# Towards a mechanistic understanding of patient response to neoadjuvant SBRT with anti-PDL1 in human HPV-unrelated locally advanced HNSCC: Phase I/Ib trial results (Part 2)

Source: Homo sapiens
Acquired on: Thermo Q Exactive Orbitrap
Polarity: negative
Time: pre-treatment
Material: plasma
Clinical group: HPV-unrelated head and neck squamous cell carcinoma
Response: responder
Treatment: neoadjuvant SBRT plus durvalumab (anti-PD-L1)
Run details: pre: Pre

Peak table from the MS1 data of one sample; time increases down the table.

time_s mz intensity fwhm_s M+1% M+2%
210 212.068 1.0e5 26 - -
210 240.064 9.8e4 45 - -
210 229.084 9.8e4 24 - -
210 264.100 9.3e4 21 - -
210 241.084 9.0e4 34 - -
210 260.069 6.5e4 34 - -
210 218.068 5.9e4 29 - -
210 134.018 5.7e4 45 - -
210 279.111 5.6e4 22 - -
210 199.081 4.8e4 7 - -
210 178.036 4.8e4 8 - -
210 178.049 4.6e4 9 - -
210 127.016 4.5e4 5 - -
210 194.021 4.0e4 20 - -
210 131.023 3.8e4 7 - -
210 86.023 3.6e4 1 - -
210 367.261 3.9e4 6 - -
211 183.050 9.9e4 22 - -
211 254.043 4.2e4 2 - -
211 251.080 3.9e4 5 - -
211 197.070 3.7e4 2 - -
211 112.985 3.7e4 2 - -
211 365.264 1.2e5 8 - -
212 112.986 3.0e4 4 - -
213 262.085 7.2e4 31 - -
213 255.063 4.6e4 33 - -
213 115.014 1.3e5 28 - -
213 81.044 7.0e4 48 - -
213 189.060 4.3e4 6 - -
213 166.025 4.1e4 4 - -
213 205.026 4.0e4 5 - -
213 186.053 3.7e4 3 - -
213 114.008 1.9e5 6 - -
213 108.055 1.2e5 49 - -
213 84.008 1.1e5 39 - -
213 160.070 5.6e4 48 - -
213 141.029 4.2e4 8 - -
213 203.068 4.2e4 14 - -
213 94.028 3.6e4 3 - -
213 206.031 3.5e4 3 - -
213 170.071 3.1e4 3 - -
214 182.034 5.1e4 13 - -
214 212.021 3.7e4 6 - -
214 146.071 1.8e5 55 - -
214 134.054 7.8e4 48 - -
214 249.089 6.4e4 41 - -
214 176.093 4.5e4 12 - -
214 149.082 4.3e4 18 - -
214 148.070 4.0e4 16 - -
214 305.127 3.8e4 2 - -
214 254.116 3.7e4 3 - -
214 158.911 3.1e4 4 - -
214 277.096 5.1e4 21 - -
215 171.041 2.1e5 47 - -
215 121.998 2.0e5 13 - -
215 149.009 1.9e5 47 - -
215 84.027 1.4e5 48 - -
215 176.057 1.3e5 51 - -
215 215.068 1.3e5 47 - -
215 185.033 1.1e5 42 - -
215 148.038 1.1e5 47 - -
215 252.064 1.0e5 47 - -
215 77.013 1.0e5 43 - -
215 171.018 8.1e4 39 - -
215 254.079 7.8e4 40 - -
215 212.045 7.3e4 47 - -
215 106.027 7.2e4 7 - -
215 159.054 7.1e4 21 - -
215 137.009 5.9e4 42 - -
215 189.028 5.3e4 47 - -
215 211.049 4.5e4 12 - -
215 199.081 4.4e4 3 - -
215 175.037 4.2e4 3 - -
215 116.011 4.1e4 4 - -
215 92.032 4.1e4 12 - -
215 109.027 4.0e4 12 - -
215 104.000 3.9e4 12 - -
215 91.005 3.9e4 9 - -
215 117.032 3.9e4 5 - -
215 136.998 3.8e4 9 - -
216 161.009 2.0e5 47 - -
216 160.038 1.7e5 47 - -
216 196.026 1.5e5 44 - -
216 210.041 1.4e5 47 - -
216 181.026 1.3e5 40 - -
216 201.052 1.3e5 44 - -
216 223.037 1.3e5 47 - -
216 204.052 1.3e5 47 - -
216 216.052 1.2e5 41 - -
216 176.020 1.1e5 44 - -
216 165.004 9.3e4 13 - -
216 170.022 8.7e4 40 - -
216 228.052 7.7e4 35 - -
216 199.049 6.6e4 11 - -
216 152.009 4.3e4 11 - -
216 181.015 3.6e4 7 - -
216 100.022 3.3e4 8 - -
216 169.015 2.2e5 44 - -
216 105.032 2.1e5 43 - -
216 221.058 2.0e5 44 - -
216 189.041 1.5e5 47 - -
216 123.038 1.2e5 48 - -
216 156.019 1.1e5 42 - -
216 248.069 1.1e5 34 - -
216 209.021 8.4e4 9 - -
216 105.027 6.5e4 47 - -
216 198.053 6.4e4 40 - -
216 189.052 6.0e4 44 - -
216 224.032 6.0e4 34 - -
216 247.073 5.7e4 42 - -
216 235.037 5.5e4 8 - -
216 127.015 5.0e4 7 - -
216 247.048 4.9e4 5 - -
216 268.059 4.2e4 27 - -
216 253.048 4.0e4 6 - -
216 238.073 3.5e4 7 - -
216 192.015 3.3e4 3 - -
217 84.021 3.1e4 4 - -
217 180.018 2.9e4 6 - -
217 240.100 6.3e4 40 - -
217 194.021 3.9e4 9 - -
218 86.023 3.2e4 4 - -
218 191.020 4.0e4 2 - -
219 174.017 3.9e4 12 - -
219 226.061 4.4e4 10 - -
219 173.029 4.1e4 13 - -
219 113.034 3.9e4 11 - -
219 268.095 3.8e4 10 - -
219 278.079 3.6e4 6 - -
219 212.076 2.9e4 2 - -
219 252.100 2.1e5 19 - -
219 237.089 2.0e5 30 - -
219 210.078 2.0e5 45 - -
219 134.058 1.9e5 41 - -
219 133.039 1.9e5 47 - -
219 183.067 1.9e5 41 - -
219 173.082 1.9e5 55 - -
219 156.056 1.7e5 48 - -
219 161.082 1.7e5 55 - -
219 238.084 1.5e5 28 - -
219 150.066 1.4e5 55 - -
219 239.105 1.4e5 6 - -
219 134.071 1.3e5 55 - -
219 187.073 1.3e5 22 - -
219 185.082 1.3e5 45 - -
219 212.093 1.3e5 33 - -
219 227.105 1.1e5 22 - -
219 190.073 9.8e4 46 - -
219 177.077 9.8e4 49 - -
219 201.089 9.4e4 23 - -
219 266.116 8.9e4 21 - -
219 216.088 8.9e4 22 - -
219 158.071 7.6e4 49 - -
219 121.059 7.5e4 7 - -
219 509.361 7.4e4 6 - -
219 278.116 7.2e4 19 - -
219 224.094 7.1e4 25 - -
219 204.088 6.6e4 13 - -
219 254.116 6.5e4 4 - -
219 243.100 6.2e4 43 - -
219 228.089 6.2e4 34 - -
219 165.077 6.1e4 29 - -
219 291.111 5.8e4 18 - -
219 804.576 5.7e4 5 - -
219 215.104 5.5e4 8 - -
219 276.100 5.4e4 24 - -
219 197.082 5.1e4 14 - -
219 151.061 4.8e4 23 - -
219 149.082 4.7e4 9 - -
219 228.100 4.7e4 6 - -
219 305.127 4.2e4 3 - -
219 255.100 4.1e4 8 - -
219 129.045 3.9e4 6 - -
219 293.127 3.8e4 7 - -
219 203.093 3.7e4 4 - -
219 241.120 3.2e4 4 - -
220 189.077 1.0e5 55 - -
220 179.020 4.2e4 7 - -
221 210.061 3.6e4 3 - -
221 192.052 4.3e4 6 - -
221 251.080 3.4e4 4 - -
221 114.008 1.9e5 3 - -
221 125.017 8.0e4 44 - -
221 164.057 4.8e4 28 - -
221 198.061 4.7e4 4 - -
221 215.057 4.6e4 11 - -
221 235.037 4.5e4 4 - -
221 122.022 4.3e4 4 - -
221 189.060 4.2e4 5 - -
221 168.056 4.2e4 4 - -
221 192.015 4.1e4 4 - -
221 205.026 3.9e4 5 - -
221 276.064 3.8e4 6 - -
221 81.008 3.8e4 2 - -
221 289.096 3.7e4 2 - -
221 200.045 3.6e4 4 - -
221 188.045 3.5e4 3 - -
221 279.075 3.4e4 4 - -
222 147.049 3.1e4 3 - -
222 122.054 3.0e4 3 - -
222 291.075 2.9e4 2 - -
223 173.070 4.2e4 3 - -
223 96.031 3.9e4 10 - -
223 254.116 3.9e4 3 - -
223 196.038 3.9e4 2 - -
223 191.093 3.3e4 3 - -
223 379.252 2.1e5 4 20 -
223 613.559 1.1e5 2 - -
223 108.038 9.6e4 44 - -
223 319.241 6.1e4 2 - -
223 380.714 3.1e4 3 - -
223 253.121 3.0e4 2 - -
224 122.071 2.1e4 2 - -
225 231.937 2.7e4 3 - -
225 367.261 2.5e4 2 - -
226 554.302 1.9e5 2 - -
226 519.391 1.9e5 3 38 -
226 351.203 9.7e4 2 - -
226 568.772 5.3e4 5 - -
226 636.262 5.2e4 1 - -
226 440.860 4.6e4 16 - -
226 130.956 4.5e4 3 - -
226 794.549 3.8e4 2 - -
226 820.563 3.4e4 2 - -
226 722.514 3.2e4 3 63 -
226 748.528 3.1e4 2 - -
226 778.561 2.3e4 2 - -
226 340.000 2.2e4 7 - -
226 134.046 1.6e5 2 - -
226 88.003 1.5e5 3 - -
226 854.592 1.3e5 2 52 -
226 818.592 1.3e5 2 50 -
226 844.607 9.5e4 3 52 26
226 632.319 9.1e4 2 - -
226 588.331 9.0e4 3 37 -
226 857.675 8.1e4 3 68 21
226 538.315 7.7e4 2 30 -
226 92.927 7.5e4 2 - -
226 828.577 6.2e4 2 53 -
226 802.561 6.0e4 2 43 -
226 810.530 5.8e4 3 58 -
226 855.660 5.7e4 2 56 -
226 116.034 5.5e4 2 - -
226 868.608 5.3e4 2 53 -
226 719.535 5.1e4 2 48 -
226 824.545 4.9e4 2 - -
226 94.924 4.9e4 2 - -
226 775.598 4.4e4 3 61 -
226 829.644 4.3e4 2 - -
226 540.331 4.2e4 6 - -
226 351.252 4.0e4 2 - -
226 174.886 4.0e4 3 - -
226 452.279 3.7e4 2 - -
226 602.347 3.3e4 3 - -
226 831.657 3.2e4 2 - -
226 478.294 3.1e4 2 - -
226 843.660 3.0e4 2 - -
226 816.578 2.9e4 2 - -
226 552.331 2.8e4 4 - -
226 803.628 2.7e4 2 - -
226 869.675 2.7e4 2 - -
226 870.621 2.7e4 2 - -
226 788.545 2.5e4 2 - -
226 480.310 2.4e4 2 - -
226 387.115 2.4e4 2 - -
226 761.581 2.3e4 2 - -
226 305.198 2.2e4 2 - -
226 365.219 2.1e4 3 - -
226 861.549 1.9e4 2 - -
226 231.087 1.7e4 5 - -
226 208.934 1.6e5 2 - -
226 154.946 1.5e5 6 - -
226 132.867 1.1e5 2 - -
226 128.958 8.2e4 2 - -
226 104.953 7.7e4 1 - -
226 885.550 7.5e4 3 48 -
226 232.924 6.9e4 2 - -
226 286.912 5.9e4 1 - -
226 275.055 4.4e4 5 - -
226 137.023 4.3e4 2 - -
226 130.943 4.1e4 1 - -
226 871.690 3.7e4 2 - -
226 173.957 3.2e4 6 - -
226 842.592 2.2e4 2 - -
226 789.613 2.0e4 2 - -
227 72.992 2.3e5 2 - -
227 343.995 2.0e5 6 12 -
227 160.910 1.5e5 2 14 -
227 210.930 1.4e5 1 - -
227 192.911 1.4e5 1 - -
227 159.938 1.3e5 3 - -
227 160.934 1.2e5 1 - -
227 100.003 1.2e5 2 - -
227 482.254 1.0e5 2 56 -
227 99.924 1.0e5 3 - -
227 115.002 9.1e4 2 - -
227 142.974 8.6e4 2 - -
227 156.990 8.5e4 1 - -
227 134.864 8.2e4 2 - -
227 187.009 7.3e4 2 - -
227 201.113 7.2e4 3 - -
227 135.970 7.1e4 1 - -
227 101.932 6.4e4 2 - -
227 198.839 5.6e4 1 - -
227 201.025 5.3e4 2 - -
227 248.973 5.2e4 2 - -
227 136.862 3.8e4 2 - -
227 145.923 3.7e4 1 - -
227 747.567 3.3e4 3 - -
227 151.039 2.6e4 4 - -
227 257.139 2.0e4 6 - -
227 199.097 1.9e4 6 - -
227 229.108 1.7e4 6 - -
227 180.066 1.7e4 6 - -
227 500.278 1.6e4 2 - -
227 197.901 1.8e5 5 - -
227 158.911 1.8e5 2 - -
227 295.807 1.6e5 2 - -
227 125.899 1.5e5 3 - -
227 277.874 1.3e5 1 - -
227 253.809 1.3e5 2 - -
227 288.778 1.2e5 3 - -
227 174.953 1.0e5 4 - -
227 354.852 9.3e4 1 - -
227 165.018 9.0e4 6 - -
227 352.856 8.4e4 1 - -
227 211.921 6.5e4 2 - -
227 148.062 6.4e4 2 - -
227 212.926 6.4e4 2 - -
227 131.070 6.2e4 4 - -
227 171.946 5.9e4 1 - -
227 142.981 5.9e4 3 - -
227 127.896 5.0e4 3 - -
227 215.128 4.4e4 4 - -
227 299.802 4.4e4 1 - -
227 229.144 4.2e4 5 - -
227 201.892 4.0e4 2 - -
227 290.776 3.8e4 2 - -
227 207.105 3.4e4 20 - -
227 144.044 3.1e4 6 - -
227 227.128 3.1e4 1 - -
227 259.155 2.8e4 6 - -
227 288.998 2.7e4 4 - -
227 138.018 2.6e4 8 - -
227 245.139 2.5e4 5 - -
227 252.100 2.1e4 1 - -
227 552.366 2.0e4 3 - -
227 135.044 2.0e4 12 - -
227 261.134 1.5e4 2 - -
227 273.135 1.5e4 6 - -
227 242.176 1.6e5 2 14 -
227 171.102 1.2e5 4 - -
227 243.160 1.0e5 2 - -
227 241.144 9.9e4 2 - -
227 278.870 9.9e4 5 - -
227 180.940 8.0e4 2 - -
227 73.028 7.4e4 6 - -
227 221.121 6.8e4 7 - -
227 290.903 6.7e4 3 - -
227 281.249 5.5e4 7 - -
227 240.160 5.3e4 1 - -
227 240.907 5.0e4 5 - -
227 130.086 4.1e4 6 - -
227 185.117 4.0e4 5 - -
227 145.086 3.8e4 4 - -
227 315.181 3.4e4 2 - -
227 228.160 2.9e4 1 - -
227 273.171 2.8e4 5 - -
227 257.176 2.7e4 4 - -
227 256.846 2.5e4 14 - -
227 131.016 2.4e4 5 - -
227 147.945 2.4e4 3 - -
227 88.039 2.2e4 6 - -
227 221.081 2.2e4 3 - -
227 142.978 2.1e4 5 - -
227 279.233 2.1e4 5 - -
227 175.097 2.0e4 5 - -
227 199.170 1.8e4 14 - -
227 142.050 1.6e4 2 - -
227 98.974 1.5e4 14 - -
227 180.077 1.4e4 6 - -
228 231.123 6.5e4 7 - -
228 174.040 6.4e4 3 - -
228 292.900 4.3e4 3 - -
228 285.207 3.7e4 3 - -
228 293.176 3.1e4 3 - -
228 359.171 2.9e4 4 - -
228 160.976 2.8e4 3 - -
228 89.940 2.8e4 2 - -
228 199.133 2.7e4 3 - -
228 169.086 2.4e4 6 - -
228 351.997 2.4e4 5 - -
228 215.092 2.3e4 5 - -
228 166.061 1.7e4 2 - -
228 347.003 1.7e5 18 - -
228 215.009 1.1e5 9 - -
228 283.191 1.0e5 2 - -
228 348.997 7.1e4 6 - -
228 282.208 7.0e4 2 - -
228 112.936 5.3e4 5 - -
